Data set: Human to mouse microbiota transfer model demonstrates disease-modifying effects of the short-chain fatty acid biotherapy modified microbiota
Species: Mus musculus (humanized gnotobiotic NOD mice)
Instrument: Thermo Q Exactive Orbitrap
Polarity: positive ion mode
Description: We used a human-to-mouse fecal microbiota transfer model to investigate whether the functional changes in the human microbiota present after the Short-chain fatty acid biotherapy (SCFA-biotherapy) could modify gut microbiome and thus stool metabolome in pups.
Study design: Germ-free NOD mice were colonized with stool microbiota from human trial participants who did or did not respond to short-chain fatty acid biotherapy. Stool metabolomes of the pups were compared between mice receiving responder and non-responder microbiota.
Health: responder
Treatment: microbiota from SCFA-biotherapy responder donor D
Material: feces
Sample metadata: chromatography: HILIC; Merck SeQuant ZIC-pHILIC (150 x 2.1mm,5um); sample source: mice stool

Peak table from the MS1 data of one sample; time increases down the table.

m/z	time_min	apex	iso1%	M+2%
478.2562	4.05	2.3e6	-	-
474.3030	4.05	1.1e6	-	-
399.3274	4.05	1.0e6	-	-
784.4895	4.05	9.9e5	-	-
339.2533	4.07	2.0e6	-	-
586.2949	4.07	1.9e6	-	-
323.2587	4.07	1.9e6	-	-
584.3258	4.07	1.5e6	-	-
480.3461	4.08	4.1e6	-	-
533.2956	4.08	3.8e6	-	-
288.2903	4.08	3.5e6	-	-
462.2598	4.08	2.0e6	-	-
353.2327	4.08	1.7e6	-	-
436.2446	4.08	1.3e6	-	-
504.3085	4.08	1.1e6	-	-
446.2296	4.08	1.0e6	-	-
543.3270	4.08	9.7e5	-	-
267.1598	4.08	8.8e5	-	-
544.3413	4.10	4.7e6	-	-
528.3083	4.10	1.8e6	-	-
416.2171	4.10	1.3e6	-	-
309.1814	4.10	9.4e5	-	-
349.1798	4.11	3.6e6	-	-
341.2690	4.11	1.7e6	-	-
289.2134	4.11	1.2e6	-	-
526.3776	4.11	1.1e6	-	-
264.1813	4.11	1.1e6	-	-
452.3220	4.11	1.0e6	-	-
452.2780	4.13	2.6e6	-	-
564.3595	4.14	1.6e6	-	-
213.1492	4.14	1.4e6	-	-
519.3294	4.14	1.1e6	-	-
573.2936	4.14	1.1e6	-	-
377.2322	4.16	1.8e6	-	-
344.2579	4.16	1.7e6	-	-
335.2222	4.16	1.5e6	-	-
355.2482	4.16	1.4e6	-	-
379.2464	4.16	1.2e6	-	-
400.3430	4.16	9.8e5	-	-
466.2914	4.16	9.3e5	-	-
467.3039	4.16	9.3e5	-	-
423.3186	4.17	1.2e6	-	-
523.3607	4.19	4.2e6	-	-
219.1167	4.19	1.8e6	-	-
244.1910	4.19	1.3e6	-	-
433.2858	4.19	9.7e5	-	-
455.2984	4.20	4.5e6	-	-
346.2586	4.20	3.9e6	32	-
498.3464	4.20	2.0e6	-	-
531.3134	4.20	1.6e6	-	-
608.3864	4.20	1.3e6	-	-
592.3721	4.20	1.3e6	-	-
653.3665	4.20	1.2e6	-	-
331.2481	4.20	1.0e6	-	-
289.2937	4.20	9.5e5	-	-
338.1788	4.20	8.8e5	-	-
210.1131	4.22	1.8e6	-	-
476.3082	4.22	1.6e6	-	-
567.3188	4.22	1.6e6	-	-
440.3608	4.22	1.1e6	-	-
341.2112	4.22	1.1e6	-	-
226.1806	4.22	1.0e6	-	-
313.1767	4.22	9.6e5	-	-
360.1478	4.23	4.0e6	22	-
321.2429	4.25	1.6e6	-	-
433.3321	4.25	1.4e6	-	-
575.3083	4.25	1.2e6	-	-
423.3306	4.25	1.2e6	-	-
345.1830	4.25	1.0e6	-	-
454.2619	4.25	1.0e6	-	-
652.3640	4.26	3.5e6	-	-
376.2234	4.26	1.9e6	-	-
325.2744	4.26	1.4e6	-	-
424.2818	4.26	1.4e6	-	-
359.2794	4.26	1.3e6	-	-
785.4016	4.26	1.1e6	-	-
319.2271	4.26	1.1e6	-	-
441.2026	4.28	1.9e6	-	-
412.2705	4.28	1.9e6	-	-
272.2588	4.28	9.4e5	-	-
615.3146	4.28	9.3e5	-	-
205.1011	4.31	1.6e6	-	-
432.2811	4.31	1.6e6	-	-
482.3611	4.32	2.9e6	-	-
516.3003	4.32	1.8e6	-	-
362.1630	4.32	1.1e6	-	-
284.2953	4.32	1.0e6	-	-
596.3432	4.34	1.3e6	-	-
307.2638	4.34	1.2e6	-	-
159.0655	4.35	1.2e6	-	-
423.3265	4.35	1.1e6	-	-
480.2777	4.35	9.7e5	-	-
377.1714	4.35	9.1e5	-	-
396.2160	4.35	9.0e5	-	-
335.1639	4.37	4.2e6	-	-
413.1743	4.37	3.3e6	-	-
439.3575	4.37	2.9e6	-	-
424.3664	4.37	1.3e6	-	-
460.3864	4.37	1.2e6	-	-
475.3784	4.37	1.2e6	-	-
379.2482	4.37	1.2e6	-	-
458.3720	4.38	2.7e6	-	-
351.2165	4.38	1.5e6	-	-
394.2605	4.38	1.2e6	-	-
378.2359	4.38	1.0e6	-	-
517.3020	4.38	1.0e6	-	-
492.3738	4.38	9.5e5	-	-
155.1070	4.38	9.0e5	-	-
535.3266	4.40	1.5e6	-	-
481.3503	4.40	1.4e6	-	-
785.4029	4.40	1.0e6	-	-
917.7600	4.40	9.7e5	-	-
401.2667	4.40	8.7e5	-	-
392.2172	4.41	2.6e6	-	-
442.2837	4.41	2.3e6	-	-
680.5190	4.41	2.1e6	-	-
180.1024	4.41	1.9e6	-	-
361.2384	4.41	1.2e6	-	-
356.1887	4.41	9.3e5	-	-
390.2858	4.41	9.1e5	-	-
506.4069	4.41	8.7e5	-	-
245.1864	4.43	4.0e6	16	-
489.3578	4.43	1.2e6	-	-
464.2414	4.43	1.1e6	-	-
483.3647	4.43	9.5e5	-	-
697.4220	4.43	8.9e5	-	-
361.2953	4.44	1.2e6	-	-
521.2994	4.44	1.1e6	-	-
471.3474	4.46	4.3e6	39	-
473.3631	4.46	2.9e6	-	-
459.3832	4.46	2.4e6	-	-
491.3739	4.46	2.3e6	-	-
358.1316	4.46	1.2e6	-	-
314.3059	4.46	1.0e6	-	-
428.2654	4.47	4.7e6	-	-
494.3238	4.47	2.1e6	-	-
357.2639	4.47	1.7e6	-	-
561.3300	4.47	1.5e6	-	-
626.3674	4.47	1.3e6	-	-
437.3025	4.47	1.2e6	-	-
636.4024	4.47	8.8e5	-	-
455.3509	4.49	3.2e6	43	-
359.2225	4.49	1.7e6	-	-
410.2551	4.49	1.2e6	-	-
564.3619	4.49	1.0e6	-	-
519.3544	4.49	9.2e5	-	-
933.7562	4.49	9.2e5	-	-
443.3816	4.50	1.4e6	-	-
373.2582	4.50	1.1e6	-	-
474.3653	4.50	1.1e6	-	-
364.1877	4.50	1.0e6	-	-
352.2538	4.50	9.8e5	-	-
289.2938	4.50	9.1e5	-	-
696.4189	4.52	2.3e6	-	-
535.3297	4.52	1.6e6	-	-
489.2746	4.52	1.0e6	-	-
191.0855	4.53	2.2e6	-	-
501.3205	4.53	1.2e6	-	-
321.1481	4.55	4.6e6	-	-
412.2435	4.55	2.8e6	-	-
444.2961	4.55	2.1e6	-	-
265.0977	4.55	1.4e6	-	-
407.2036	4.55	1.3e6	-	-
357.2059	4.55	1.3e6	-	-
253.0712	4.55	1.1e6	-	-
416.1708	4.56	2.7e6	-	-
456.2983	4.56	1.1e6	-	-
943.5286	4.56	1.1e6	-	-
370.2598	4.56	9.5e5	-	-
233.1321	4.56	8.7e5	-	-
114.0916	4.58	1.8e6	-	-
429.2702	4.58	1.3e6	-	-
219.1386	4.58	9.7e5	-	-
492.3751	4.58	9.0e5	-	-
375.2744	4.59	1.8e6	-	-
265.1555	4.59	1.1e6	-	-
313.1772	4.59	1.0e6	-	-
325.1543	4.59	9.1e5	-	-
231.1708	4.61	2.5e6	-	-
430.2806	4.61	1.3e6	-	-
300.2020	4.61	1.2e6	-	-
244.2022	4.61	1.1e6	-	-
944.5329	4.61	1.0e6	-	-
417.1733	4.61	9.1e5	-	-
377.2901	4.62	1.6e6	-	-
371.2426	4.62	1.1e6	-	-
239.1500	4.64	1.3e6	-	-
387.2381	4.64	1.2e6	-	-
324.1443	4.64	9.7e5	-	-
336.1449	4.64	9.1e5	-	-
621.3137	4.65	3.2e6	48	-
448.2812	4.65	2.9e6	24	-
599.4028	4.65	1.8e6	-	-
331.2483	4.65	1.1e6	-	-
460.2525	4.65	9.5e5	-	-
422.2293	4.65	8.9e5	-	-
380.1341	4.65	8.7e5	-	-
327.2175	4.67	4.5e6	22	-
541.2668	4.67	3.6e6	-	-
603.3037	4.67	3.6e6	37	-
609.3286	4.67	2.8e6	-	-
411.2377	4.67	2.8e6	-	-
607.3142	4.67	2.5e6	51	-
450.2976	4.67	2.4e6	-	-
349.2595	4.67	2.3e6	-	-
466.2923	4.67	1.5e6	-	-
458.2759	4.67	1.4e6	-	-
504.2921	4.67	1.4e6	-	-
386.2541	4.67	1.4e6	-	-
395.2433	4.67	1.4e6	-	-
368.2183	4.67	1.1e6	-	-
429.2470	4.67	1.1e6	-	-
402.2040	4.67	1.1e6	-	-
300.1813	4.67	1.0e6	-	-
390.2861	4.67	1.0e6	-	-
221.1543	4.67	9.9e5	-	-
434.2560	4.67	9.3e5	-	-
267.1595	4.67	9.0e5	-	-
542.2716	4.68	4.5e6	41	-
556.2986	4.68	4.0e6	-	-
468.3081	4.68	3.6e6	-	-
460.2916	4.68	3.1e6	32	-
423.2750	4.68	2.5e6	-	-
402.2495	4.68	2.4e6	27	-
407.2399	4.68	2.0e6	-	-
547.3129	4.68	1.8e6	-	-
273.1841	4.68	1.6e6	-	-
538.2824	4.68	1.4e6	-	-
394.2288	4.68	1.4e6	-	-
414.2523	4.68	1.4e6	-	-
337.2135	4.68	1.3e6	-	-
468.2530	4.68	1.3e6	-	-
522.2467	4.68	1.3e6	-	-
324.1925	4.68	1.1e6	-	-
589.2883	4.68	1.1e6	-	-
650.3416	4.68	1.1e6	-	-
332.2189	4.68	1.1e6	-	-
496.3067	4.68	1.1e6	-	-
431.2816	4.68	1.0e6	-	-
292.1991	4.68	9.8e5	-	-
349.2004	4.68	9.1e5	-	-
348.1929	4.68	8.9e5	-	-
364.2702	4.70	4.8e6	22	-
347.2434	4.70	4.6e6	-	-
587.3452	4.70	2.4e6	-	-
378.2498	4.70	2.4e6	-	-
492.2352	4.70	1.6e6	-	-
369.2272	4.70	1.6e6	-	-
444.2132	4.70	1.4e6	-	-
347.1597	4.70	1.2e6	-	-
408.2090	4.70	1.1e6	-	-
351.1928	4.70	1.1e6	-	-
704.3549	4.70	1.0e6	-	-
384.2390	4.70	9.8e5	-	-
467.2508	4.71	2.4e6	-	-
506.2804	4.71	1.0e6	-	-
442.1999	4.74	1.0e6	-	-
228.1793	4.76	9.2e5	-	-
479.2534	4.76	9.2e5	-	-
519.3534	4.77	1.1e6	-	-
377.2674	4.79	1.4e6	37	-
443.3811	4.79	1.2e6	-	-
492.3756	4.79	1.1e6	-	-
385.3470	4.79	9.5e5	-	-
375.3298	4.79	9.4e5	-	-
424.3666	4.80	1.1e6	-	-
466.3906	4.80	1.1e6	-	-
569.3431	4.80	1.0e6	-	-
459.3826	4.82	2.4e6	-	-
518.3508	4.83	3.9e6	-	-
439.3577	4.83	3.6e6	-	-
535.3257	4.83	1.3e6	-	-
149.0237	4.83	1.0e6	-	-
504.3706	4.83	1.0e6	-	-
427.2652	4.85	1.1e6	-	-
316.1555	4.85	1.1e6	-	-
488.3753	4.85	1.1e6	-	-
304.1754	4.86	1.9e6	-	-
301.2936	4.86	9.3e5	-	-
338.2775	4.86	8.8e5	-	-
472.3510	4.88	1.8e6	-	-
440.3612	4.88	1.1e6	-	-
474.3662	4.88	1.1e6	-	-
383.3313	4.88	9.8e5	-	-
476.4115	4.88	9.0e5	-	-
441.2017	4.89	1.2e6	-	-
413.2514	4.89	1.1e6	-	-
487.3433	4.89	9.0e5	-	-
333.2064	4.92	1.3e6	-	-
624.4480	4.92	1.0e6	-	-
455.3524	4.94	3.6e6	27	-
423.3627	4.94	3.6e6	-	-
491.3739	4.94	3.1e6	-	-
475.3788	4.94	1.3e6	-	-
508.4018	4.94	1.2e6	-	-
376.2238	4.94	1.0e6	-	-
489.2715	4.94	9.4e5	-	-
341.1708	4.95	4.4e6	18	-
473.3628	4.95	3.5e6	-	-
272.0851	4.95	2.9e6	-	-
279.1718	4.95	2.1e6	-	-
305.1877	4.95	1.7e6	-	-
367.2105	4.95	1.6e6	-	-
442.2451	4.95	1.1e6	-	-
315.1937	4.95	1.1e6	-	-
325.1552	4.95	9.8e5	-	-
273.0760	4.95	9.5e5	-	-
489.3581	4.95	9.1e5	-	-
424.3069	4.97	2.2e6	-	-
391.2868	4.97	1.6e6	-	-
524.2617	4.97	1.0e6	-	-
241.1440	4.97	9.6e5	-	-
410.2552	4.99	8.9e5	-	-
319.1654	5.00	3.6e6	-	-
388.1874	5.00	2.0e6	-	-
460.2909	5.00	1.8e6	38	-
316.2244	5.00	1.2e6	-	-
299.1035	5.00	1.1e6	-	-
630.2992	5.00	1.0e6	-	-
468.2142	5.00	9.3e5	-	-
379.2119	5.02	4.1e6	36	-
407.2399	5.02	2.6e6	41	-
349.2591	5.02	2.4e6	-	-
416.1711	5.02	2.1e6	-	-
375.2171	5.02	2.0e6	-	-
300.1808	5.02	1.8e6	-	-
285.1820	5.02	1.8e6	-	-
532.2962	5.02	1.7e6	-	-
212.1285	5.02	1.6e6	-	-
265.1556	5.02	1.5e6	-	-
409.1978	5.02	1.5e6	-	-
373.1993	5.02	1.4e6	-	-
379.1875	5.02	1.4e6	-	-
283.1540	5.02	1.2e6	-	-
292.2131	5.02	1.1e6	-	-
442.3168	5.02	1.1e6	-	-
373.2754	5.02	1.0e6	-	-
414.2511	5.02	9.6e5	-	-
355.2644	5.02	9.5e5	-	-
511.2558	5.02	8.9e5	-	-
349.2000	5.02	8.8e5	-	-
311.2223	5.03	4.5e6	-	-
231.1707	5.03	4.4e6	-	-
446.2767	5.03	3.4e6	-	-
337.1770	5.03	3.0e6	-	-
336.1929	5.03	2.6e6	-	-
325.2004	5.03	2.3e6	-	-
251.1648	5.03	2.3e6	-	-
244.2020	5.03	2.3e6	-	-
329.2327	5.03	2.2e6	-	-
338.1743	5.03	2.2e6	-	-
402.2494	5.03	2.2e6	-	-
263.1406	5.03	2.0e6	-	-
219.1385	5.03	1.9e6	-	-
458.2756	5.03	1.9e6	-	-
522.2467	5.03	1.8e6	-	-
289.1782	5.03	1.8e6	-	-
332.2191	5.03	1.8e6	-	-
407.1821	5.03	1.7e6	-	-
340.1883	5.03	1.7e6	-	-
326.1732	5.03	1.7e6	-	-
307.1660	5.03	1.7e6	-	-
409.2218	5.03	1.6e6	-	-
366.2031	5.03	1.6e6	-	-
429.2477	5.03	1.6e6	-	-
410.2264	5.03	1.6e6	-	-
275.1615	5.03	1.5e6	-	-
361.2225	5.03	1.5e6	-	-
191.0855	5.03	1.5e6	-	-
393.1671	5.03	1.5e6	-	-
324.1926	5.03	1.4e6	-	-
404.2648	5.03	1.4e6	-	-
507.2828	5.03	1.4e6	-	-
326.2081	5.03	1.3e6	-	-
255.1595	5.03	1.2e6	-	-
249.1492	5.03	1.2e6	-	-
390.2005	5.03	1.2e6	-	-
469.3046	5.03	1.1e6	-	-
410.1638	5.03	1.1e6	-	-
275.1861	5.03	1.1e6	-	-
353.2084	5.03	1.0e6	-	-
430.1970	5.03	1.0e6	-	-
420.2142	5.03	9.9e5	-	-
358.2230	5.03	9.6e5	-	-
155.1071	5.03	9.3e5	-	-
265.1435	5.03	9.1e5	-	-
359.2049	5.03	9.0e5	-	-
541.2667	5.05	4.5e6	-	-
327.2177	5.05	4.5e6	-	-
452.2406	5.05	3.4e6	-	-
345.2281	5.05	3.3e6	-	-
334.1778	5.05	3.3e6	-	-
468.3073	5.05	3.1e6	-	-
393.2278	5.05	3.0e6	-	-
343.2113	5.05	2.3e6	-	-
347.1601	5.05	2.3e6	-	-
444.2602	5.05	2.2e6	-	-
351.1922	5.05	2.2e6	-	-
466.2919	5.05	2.0e6	-	-
360.2386	5.05	2.0e6	-	-
